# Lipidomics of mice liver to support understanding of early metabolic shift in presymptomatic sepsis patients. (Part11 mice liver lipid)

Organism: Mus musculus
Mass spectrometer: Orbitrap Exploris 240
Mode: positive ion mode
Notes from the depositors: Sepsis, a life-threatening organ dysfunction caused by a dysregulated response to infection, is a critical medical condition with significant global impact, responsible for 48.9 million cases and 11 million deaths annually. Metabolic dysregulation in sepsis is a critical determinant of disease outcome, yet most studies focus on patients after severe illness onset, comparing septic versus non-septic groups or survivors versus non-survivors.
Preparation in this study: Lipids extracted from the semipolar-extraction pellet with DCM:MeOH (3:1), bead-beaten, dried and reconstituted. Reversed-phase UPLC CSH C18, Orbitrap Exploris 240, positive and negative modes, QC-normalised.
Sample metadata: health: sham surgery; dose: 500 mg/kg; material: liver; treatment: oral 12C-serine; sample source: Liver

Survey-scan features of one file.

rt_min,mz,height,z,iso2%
6.15,851.359,4.2e6,-,-
6.15,851.144,4.0e6,1,-
6.15,851.166,3.6e6,-,-
6.15,355.070,3.2e6,-,-
6.16,832.584,2.9e6,1,27
6.25,626.215,6.0e6,1,41
6.27,730.245,1.3e7,1,49
6.29,702.214,2.3e7,1,49
6.29,685.187,6.0e6,1,48
6.29,595.137,4.9e6,1,41
6.29,723.143,4.0e6,1,51
6.29,744.261,3.3e6,1,58
6.31,782.569,2.8e8,1,14
6.32,804.551,1.3e7,1,-
6.32,754.562,3.7e6,1,-
6.32,820.525,2.9e6,1,21
6.33,768.554,9.3e6,1,13
6.33,698.499,4.9e6,1,13
6.34,836.199,3.7e6,1,59
6.38,714.507,3.7e6,1,14
6.45,626.216,3.8e6,1,39
6.52,723.143,1.1e7,1,53
6.53,744.260,1.0e7,1,54
6.53,686.187,3.4e6,1,32
6.54,702.213,9.7e7,1,50
6.54,595.137,1.6e7,1,40
6.54,667.176,8.7e6,1,44
6.55,730.245,3.8e7,1,50
6.55,707.169,1.2e7,1,47
6.55,685.187,4.5e6,-,-
6.57,832.585,9.7e6,1,17
6.58,764.522,1.4e7,1,-
6.58,738.507,4.6e6,1,-
6.61,756.554,1.2e8,1,12
6.61,794.569,1.4e7,1,15
6.61,776.522,3.9e6,1,-
6.61,778.535,2.9e6,1,-
6.62,744.554,5.1e7,1,11
6.67,369.352,4.7e6,-,-
6.68,703.575,6.0e7,1,11
6.72,828.551,5.0e7,1,15
6.73,844.525,1.2e7,-,-
6.75,826.044,6.1e6,-,-
6.75,1231.835,3.4e6,-,-
6.75,1228.323,3.0e6,2,-
6.77,806.569,2.5e9,1,16
6.77,740.522,1.5e7,1,12
6.77,203.086,4.7e6,-,-
6.77,890.523,3.2e6,1,-
6.77,818.058,3.0e6,-,-
6.78,202.078,2.0e7,1,-
6.79,1220.340,4.0e6,2,-
6.79,201.646,3.8e6,-,-
6.79,1232.336,3.2e6,-,-
6.79,829.054,3.1e6,-,-
6.80,825.543,6.5e6,1,-
6.80,817.557,3.9e6,1,-
6.81,770.570,1.3e7,1,-
6.82,845.528,6.0e6,-,-
6.83,1255.330,2.9e6,1,-
6.86,706.539,5.7e6,1,-
6.97,738.647,4.8e6,1,11
6.99,832.585,2.6e8,1,16
6.99,854.567,1.5e7,1,16
7.00,870.541,3.7e6,1,27
7.01,836.544,7.1e6,1,17
7.14,772.292,4.0e6,1,51
7.16,744.260,7.0e7,1,54
7.20,732.554,6.8e7,1,12
7.20,754.535,3.7e6,1,-
7.20,792.553,2.8e6,-,-
7.21,536.165,7.3e6,1,28
7.22,804.551,3.2e7,-,-
7.25,904.591,5.4e7,1,17
7.25,627.536,1.0e7,1,14
7.25,793.561,3.6e6,2,-
7.25,801.544,3.1e6,2,-
7.26,887.563,1.3e7,1,15
7.28,782.569,3.1e9,1,13
7.28,202.078,2.5e7,1,-
7.28,794.563,3.2e6,-,-
7.29,858.598,7.6e6,1,-
7.29,203.086,4.9e6,-,-
7.30,764.522,4.7e8,1,13
7.32,782.493,1.6e7,1,-
7.32,786.504,5.1e6,-,-
7.36,805.555,1.6e7,-,-
7.37,820.524,7.7e6,1,27
7.47,830.567,2.0e7,1,-
7.47,846.541,5.7e6,1,25
7.47,880.261,3.0e6,1,89
7.48,760.201,1.8e7,1,59
7.49,852.230,1.5e7,1,66
7.50,808.585,5.9e8,1,14
7.51,820.584,1.3e7,1,14
7.52,790.538,1.4e8,1,14
7.53,812.545,1.6e7,1,18
7.56,202.078,2.1e7,1,-
7.56,759.663,9.6e6,-,-
7.56,759.644,6.6e6,-,-
7.56,398.762,3.2e6,-,-
7.58,759.537,2.3e7,-,-
7.58,769.556,5.1e6,-,-
7.59,758.569,3.9e9,1,12
7.59,203.086,4.6e6,-,-
7.60,1156.321,4.1e6,2,-
7.60,1149.840,3.7e6,-,-
7.61,777.540,7.0e6,2,-
7.62,1148.337,6.6e6,2,-
7.62,1159.338,3.5e6,2,-
7.63,776.232,1.3e7,1,66
7.63,770.061,5.1e6,2,-
7.63,842.521,3.3e6,1,-
7.64,741.194,8.7e6,1,55
7.65,1149.345,4.9e6,-,-
7.66,780.551,4.6e7,1,-
7.66,781.055,3.3e6,-,-
7.67,796.525,1.1e7,1,17
7.80,700.234,2.8e7,1,49
7.82,820.585,2.3e7,1,16
7.83,784.585,6.8e8,1,13
7.83,822.540,7.2e6,1,20
7.84,834.600,2.0e7,1,15
7.85,740.522,1.9e8,1,12
7.85,806.567,3.0e7,1,-
7.85,762.504,6.0e6,1,-
7.85,1480.038,5.3e6,1,55
7.90,720.553,4.2e6,1,9
8.01,981.333,1.4e7,-,-
8.01,983.332,7.6e6,-,-
8.01,967.319,6.4e6,1,55
8.01,945.199,3.7e6,1,63
8.02,952.301,3.0e7,1,74
8.02,925.148,3.3e6,1,52
8.03,924.270,4.9e8,1,78
8.03,925.392,3.1e6,1,46
8.03,889.232,2.9e6,1,73
8.05,982.332,1.2e7,-,-
8.05,850.251,7.2e6,1,-
8.05,966.316,7.2e6,-,-
8.05,743.175,3.1e6,1,52
8.06,980.333,1.5e7,-,-
8.06,984.331,4.2e6,-,-
8.09,766.538,1.3e8,1,13
8.09,788.520,6.2e6,1,-
8.10,796.585,1.7e7,1,15
8.12,880.261,7.4e6,1,67
8.12,769.548,3.4e6,1,-
8.13,753.613,5.1e7,1,12
8.13,908.293,6.9e6,1,75
8.13,752.608,3.8e6,-,-
8.13,817.192,2.9e6,1,-
8.14,852.230,2.0e7,1,69
8.14,834.600,6.6e6,1,21
8.14,894.276,2.8e6,1,72
8.16,810.599,3.3e7,1,12
8.17,808.584,3.8e7,1,-
8.19,716.522,5.5e7,1,10
8.19,738.505,2.9e6,-,-
8.20,784.585,3.9e8,1,14
8.20,746.569,1.3e7,1,12
8.20,766.575,5.1e6,1,-
8.22,806.567,2.3e7,1,-
8.23,822.540,5.6e6,1,21
8.25,748.528,4.1e6,1,13
8.26,776.233,3.3e6,1,54
8.44,796.585,2.3e7,1,14
8.45,810.600,3.4e7,1,14
8.45,742.538,3.3e7,1,12
8.45,772.585,1.2e7,1,13
8.64,768.590,3.5e6,1,13
8.68,766.538,3.2e6,1,-
8.80,772.585,1.5e7,1,13
8.81,794.606,4.2e6,1,-
8.95,724.528,6.3e6,1,13
8.99,810.601,1.3e7,1,13
9.03,834.600,3.1e8,1,16
9.03,856.583,1.8e7,1,15
9.03,872.556,4.7e6,1,22
9.06,754.538,4.5e6,1,-
9.12,756.551,4.7e6,1,-
9.13,734.569,8.3e7,1,11
9.13,860.616,7.6e6,1,18
9.13,768.554,3.4e6,1,14
9.36,810.601,9.3e6,1,16
9.43,799.545,3.6e6,1,-
9.45,760.585,6.8e8,1,12
9.45,682.541,4.7e6,1,16
9.46,782.567,3.4e7,1,14
9.46,798.541,7.4e6,-,-
9.46,798.600,4.0e6,1,20
9.50,818.279,5.2e7,1,63
9.55,610.184,9.0e6,1,41
9.61,560.502,5.7e6,1,-
9.63,538.519,9.6e6,1,8
9.63,520.509,5.9e6,1,12
9.70,810.600,1.2e9,1,14
9.70,792.554,9.4e7,1,14
9.70,832.582,3.8e7,1,-
9.70,848.556,1.1e7,1,-
9.70,821.592,2.8e6,2,-
9.72,202.078,8.2e6,1,-
9.73,811.681,3.5e6,-,-
9.73,814.535,2.8e6,-,-
9.74,786.601,8.2e7,1,14
9.76,808.583,3.2e6,-,-
9.80,834.219,7.8e6,1,67
9.81,836.616,3.5e7,1,15
9.82,894.186,2.1e7,1,77
9.85,922.217,5.3e6,1,74
10.06,758.570,5.2e6,1,-
10.06,782.568,3.8e6,1,-
10.06,806.574,3.5e6,1,-
10.09,797.591,4.2e6,2,-
10.09,768.554,3.9e6,1,17
10.09,870.552,3.1e6,-,-
10.11,808.582,4.2e7,1,-
10.11,202.078,7.0e6,1,-
10.12,786.600,1.1e9,1,13
10.12,824.556,1.1e7,1,19
10.12,805.575,2.9e6,2,-
10.14,984.235,4.6e6,1,90
10.14,809.084,3.3e6,1,-
10.15,786.677,6.5e6,1,-
10.16,718.538,3.9e6,1,14
10.18,812.615,2.8e7,1,14
10.25,1044.203,4.4e6,1,-
10.26,629.454,2.7e6,-,-
10.38,774.253,1.6e7,1,58
10.42,613.480,3.2e6,1,-
10.43,834.220,5.8e7,1,66
10.43,817.193,4.7e6,1,67
10.44,1026.320,1.7e7,1,93
10.44,862.251,1.0e7,1,60
10.44,848.616,5.5e6,1,-
10.46,202.078,7.6e6,1,-
10.46,774.601,3.0e6,1,15
10.47,790.535,1.1e7,1,14
10.47,608.525,5.5e6,1,10
10.49,768.554,2.8e8,1,12
10.49,1040.335,4.1e6,1,79
10.50,998.289,2.9e8,1,91
10.50,1054.351,1.2e7,1,97
10.50,806.506,3.2e6,1,-
10.51,680.480,2.4e7,1,13
10.53,736.543,6.6e7,1,14
10.53,663.454,3.8e7,1,12
10.53,764.575,3.6e6,1,16
10.54,685.436,4.9e6,1,-
10.55,708.512,2.6e7,1,13
10.55,722.527,1.1e7,1,15
10.57,794.569,6.5e6,1,18
10.58,701.409,3.7e6,1,-
10.70,984.237,3.8e6,1,82
10.87,834.220,3.1e6,1,71
10.88,634.541,1.2e7,1,10
10.89,639.496,1.2e7,1,10
10.89,655.470,9.7e6,1,14
10.89,662.572,5.3e6,1,10
10.89,836.616,4.3e6,1,-
10.92,744.554,1.8e7,1,12
10.93,774.601,3.3e6,1,-
10.93,834.598,2.8e6,1,-
10.94,812.616,6.2e7,1,14
11.24,824.617,3.5e6,1,-
11.39,834.220,1.3e7,1,70
11.56,658.541,5.2e6,1,-
11.57,663.496,3.9e6,1,-
11.57,679.470,2.8e6,1,17
11.69,800.616,4.3e6,1,13
12.08,984.237,2.8e6,1,81
12.16,762.601,2.9e6,1,12
12.25,684.203,6.7e6,1,51
12.50,634.541,4.9e6,-,-
12.52,892.298,3.1e7,1,72
12.52,639.496,4.5e6,1,10
12.52,655.470,3.0e6,1,14
12.54,788.616,2.0e7,1,14
12.64,908.238,3.3e6,1,76
12.93,838.632,3.4e6,1,-
13.05,984.237,7.0e6,1,89
13.05,1012.268,2.7e6,1,89
13.10,610.541,4.8e7,1,9
13.10,638.572,1.2e7,1,9
13.10,652.588,6.0e6,1,12
13.11,615.496,3.4e7,1,10
13.11,631.470,1.2e7,1,16
13.11,1208.003,5.1e6,1,33
13.14,774.253,1.7e7,1,58
13.14,757.226,4.4e6,1,62
13.15,667.176,6.7e6,1,46
13.17,203.086,4.2e6,-,-
13.18,1072.308,6.2e8,1,103
13.18,1128.370,3.7e7,1,93
13.18,1100.338,2.4e7,1,99
13.18,202.078,2.2e7,1,-
13.18,1114.353,9.5e6,1,93
13.18,1073.156,4.3e6,1,-
13.18,1073.188,3.3e6,-,-
13.19,814.632,2.2e7,1,15
13.19,1099.320,3.2e6,-,-
13.19,1039.267,2.9e6,-,-
13.19,1113.334,2.8e6,-,-
13.20,984.236,1.7e7,1,84
13.20,1040.301,1.2e7,1,84
13.20,968.211,3.5e6,1,52
13.20,967.210,3.2e6,-,-
13.21,636.556,6.9e7,1,11
13.21,641.512,3.9e7,1,9
13.21,1260.033,5.7e6,1,37
13.21,1012.267,3.4e6,1,92
13.22,848.272,3.2e7,1,67
13.22,657.486,1.3e7,1,15
13.22,664.588,1.0e7,1,12
13.22,678.603,5.9e6,1,-
13.27,799.669,3.1e6,1,-
13.28,796.585,4.5e6,1,-
13.37,1044.204,7.4e6,1,96
13.37,1100.267,4.5e6,1,94
13.40,1134.253,4.1e6,-,-
13.41,667.527,2.7e6,1,9
13.41,662.572,2.7e6,1,-
13.42,744.206,3.4e6,1,52
13.43,924.270,2.9e6,-,-
13.43,925.271,2.8e6,1,52
13.48,984.237,2.5e7,1,87
13.48,1040.299,7.7e6,1,82
13.48,786.307,3.6e6,1,50
13.48,1026.283,3.5e6,1,85
13.48,991.189,3.3e6,1,36
13.48,990.185,3.2e6,-,-
13.48,989.190,3.1e6,-,-
13.48,1005.166,2.9e6,1,84
13.49,1012.267,7.1e6,1,90
13.53,924.270,2.0e7,1,80
13.53,952.301,3.2e6,1,74
13.54,686.572,5.2e6,1,-
13.54,691.527,4.8e6,1,-
13.57,966.317,1.1e8,1,80
13.57,1022.379,4.5e6,1,80
13.57,994.348,3.5e6,1,70
13.58,982.258,9.9e6,1,-
13.60,813.684,6.6e7,1,15
13.60,1202.389,4.4e7,1,-
13.60,1174.356,1.6e7,1,-
13.60,202.078,1.6e7,1,-
13.60,835.666,1.1e7,1,15
13.60,1147.495,3.5e6,-,-
13.60,1147.158,3.4e6,-,-
13.60,1168.257,3.0e6,1,78
13.60,1148.460,2.9e6,-,-
13.60,203.086,2.8e6,-,-
13.61,1146.327,5.5e8,1,108
13.61,1188.369,9.6e6,1,95
13.61,1148.157,4.1e6,3,-
13.61,1148.191,3.5e6,-,-
13.61,1112.290,2.7e6,1,-
13.62,809.651,4.7e6,1,16
13.64,787.669,3.2e7,1,13
13.64,924.270,8.7e6,1,86
13.65,758.222,2.0e7,1,58
13.65,607.470,4.0e6,1,13
13.65,816.648,3.6e6,1,16
13.65,1160.002,3.1e6,1,35
13.65,586.540,2.9e6,1,-
13.66,591.496,1.1e7,1,8
13.66,1134.253,5.6e6,1,108
13.66,1190.311,3.2e6,1,-
13.67,684.239,2.8e6,1,52
13.70,617.512,2.2e7,1,9
13.70,633.486,7.8e6,1,14
13.70,1212.034,5.0e6,1,39
13.71,612.556,2.4e7,1,9
13.71,640.584,4.2e6,1,9
13.71,654.603,3.3e6,1,10
13.72,662.572,2.4e7,1,11
13.72,667.527,1.9e7,1,11
13.72,683.501,7.1e6,1,20
13.72,690.603,4.1e6,1,13
13.72,663.454,3.3e6,1,-
13.72,704.618,3.1e6,1,12
13.73,922.291,2.6e7,1,-
13.73,1353.206,3.7e6,1,88
13.75,980.333,3.2e6,1,90
13.77,638.572,2.4e7,1,-
13.77,924.270,2.2e7,1,75
13.77,643.527,1.9e7,1,11
13.77,659.501,7.2e6,1,14
13.77,952.301,3.3e6,1,84
13.78,1241.176,2.9e6,1,21
13.81,620.598,7.5e6,1,11
13.81,642.580,6.3e6,1,9
13.83,1086.160,2.8e6,1,102
13.84,1176.210,9.8e6,1,-
13.84,1236.177,9.0e6,1,-
13.84,1292.239,5.6e6,1,-
13.84,1232.272,4.9e6,1,-
13.84,1077.286,3.0e6,1,-
13.87,1026.193,2.0e7,1,91
13.87,664.588,6.7e6,1,-
